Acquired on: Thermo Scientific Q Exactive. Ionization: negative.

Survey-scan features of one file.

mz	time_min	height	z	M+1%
410.061	8.60	7.9e4	-	-
214.033	8.60	4.8e4	-	-
391.054	8.60	1.6e5	-	-
111.947	8.60	9.0e4	-	-
95.952	8.60	6.2e4	-	-
114.936	8.61	3.9e5	-	-
132.965	8.61	1.4e5	-	-
217.007	8.62	1.2e5	-	-
236.015	8.62	5.4e4	-	-
182.043	8.63	7.2e4	-	-
435.018	8.63	4.3e4	-	-
103.040	8.64	3.0e5	-	-
142.051	8.64	6.0e4	-	-
126.905	8.65	2.4e5	-	-
135.045	8.65	1.1e5	-	-
79.957	8.65	1.0e5	-	-
262.093	8.65	6.9e4	-	-
134.865	8.65	6.2e4	-	-
273.038	8.65	4.6e4	-	-
118.994	8.67	2.3e5	-	-
154.012	8.67	5.7e4	-	-
140.963	8.68	1.4e5	-	-
148.906	8.68	6.1e4	-	-
278.000	8.70	8.7e4	-	-
119.077	8.71	2.7e5	-	-
141.071	8.71	1.3e5	-	-
106.024	8.71	8.0e4	-	-
202.026	8.76	1.7e5	-	-
132.868	8.77	9.7e4	-	-
246.981	8.77	6.8e4	-	-
146.908	8.78	1.4e5	-	-
204.970	8.80	1.1e5	-	-
101.981	8.80	8.4e4	-	-
283.029	8.80	8.1e4	-	-
143.991	8.81	2.5e5	-	-
181.009	8.81	2.2e5	-	-
162.960	8.81	1.2e5	-	-
314.946	8.81	9.1e4	-	-
207.945	8.81	7.4e4	-	-
145.971	8.81	6.1e4	-	-
